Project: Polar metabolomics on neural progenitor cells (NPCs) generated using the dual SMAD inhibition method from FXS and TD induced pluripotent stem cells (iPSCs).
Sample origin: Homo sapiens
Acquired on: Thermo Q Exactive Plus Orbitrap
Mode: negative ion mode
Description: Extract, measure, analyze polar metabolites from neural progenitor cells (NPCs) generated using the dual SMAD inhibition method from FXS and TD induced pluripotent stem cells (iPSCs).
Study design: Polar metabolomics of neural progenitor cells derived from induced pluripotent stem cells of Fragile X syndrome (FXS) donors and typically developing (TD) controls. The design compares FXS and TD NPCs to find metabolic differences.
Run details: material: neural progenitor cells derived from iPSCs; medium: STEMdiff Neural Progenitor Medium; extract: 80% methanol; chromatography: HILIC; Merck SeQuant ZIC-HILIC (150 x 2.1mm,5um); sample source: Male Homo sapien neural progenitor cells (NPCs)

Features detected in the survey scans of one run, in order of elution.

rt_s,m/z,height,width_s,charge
440,270.946,1.3e6,7,1
440,169.833,3.5e5,17,-
441,197.807,8.7e5,14,-
441,195.810,6.3e5,16,-
441,107.036,5.1e5,7,-
441,199.804,4.4e5,14,-
441,189.003,3.2e5,9,-
441,76.987,2.5e5,11,-
441,107.060,1.8e5,6,-
441,164.835,1.8e5,9,-
441,304.999,1.8e5,9,-
441,141.019,1.6e5,6,-
443,78.917,1.3e6,14,-
443,378.098,1.2e6,6,1
443,211.001,9.7e5,11,-
443,303.002,4.3e5,7,-
443,170.832,2.4e5,7,-
443,230.997,1.7e5,16,-
443,226.987,1.6e5,7,-
443,268.960,1.6e5,7,-
443,227.005,1.5e5,10,-
443,260.998,4.9e5,6,-
443,252.884,3.9e5,7,-
443,305.045,2.3e5,13,-
443,226.984,2.1e5,13,-
444,163.024,7.4e5,9,-
444,232.084,5.9e5,7,-
444,262.996,5.6e5,5,-
444,206.030,5.2e5,30,-
444,254.882,4.1e5,7,-
444,246.099,3.7e5,9,-
444,164.057,3.5e5,7,-
444,107.049,3.4e5,121,-
444,153.041,3.3e5,9,-
444,164.065,3.2e5,23,-
444,103.002,3.0e5,7,-
444,217.084,2.8e5,14,-
444,209.067,2.7e5,10,-
444,106.043,2.6e5,16,-
444,252.065,2.4e5,13,-
444,176.065,2.4e5,14,-
444,324.098,2.2e5,7,-
444,227.008,2.1e5,11,-
444,250.085,2.1e5,13,-
444,199.098,1.8e5,17,-
444,307.067,1.7e5,9,-
446,325.095,6.8e5,7,1
446,289.070,3.0e5,7,-
446,211.931,2.7e5,9,-
446,315.984,2.5e5,6,-
446,429.068,1.8e5,7,-
446,113.023,1.7e5,6,-
446,288.909,1.1e6,16,-
446,316.981,8.3e5,5,-
446,238.007,5.6e5,7,-
446,293.055,3.0e5,7,-
446,371.136,2.7e5,10,-
446,269.014,2.6e5,14,-
446,475.110,2.5e5,7,-
446,372.141,1.8e5,7,-
446,474.114,1.6e5,6,-
446,343.004,1.5e5,6,-
447,209.934,7.9e5,11,-
447,136.876,7.9e5,10,-
447,138.874,7.7e5,9,-
447,150.885,5.4e5,14,-
447,371.008,5.1e5,7,1
447,362.026,4.6e5,6,-
447,287.911,4.5e5,18,-
447,267.035,4.2e5,8,-
447,164.839,4.2e5,23,-
447,252.055,4.0e5,8,-
447,140.871,3.7e5,6,-
447,266.804,2.9e5,9,-
447,441.000,2.5e5,7,1
447,110.925,2.3e5,16,-
447,311.042,2.1e5,10,-
447,338.966,1.8e5,7,-
447,418.112,1.8e5,10,-
447,212.928,1.8e5,6,-
447,289.908,1.8e5,14,-
447,328.115,1.8e5,10,-
447,448.986,1.7e5,9,-
447,340.963,1.7e5,7,-
447,249.024,1.6e5,10,-
447,370.012,2.3e5,10,-
447,284.775,1.4e5,14,-
448,207.067,1.1e6,13,-
448,152.883,6.8e5,10,-
448,107.037,5.0e5,10,-
448,270.798,3.7e5,8,-
448,389.019,3.7e5,10,1
448,286.046,3.4e5,7,-
448,406.902,2.2e5,14,1
448,388.023,2.2e5,9,-
448,294.993,2.0e5,17,-
448,295.051,1.7e5,10,-
448,321.096,1.6e5,10,-
448,170.996,1.6e5,6,-
449,268.801,4.8e5,8,-
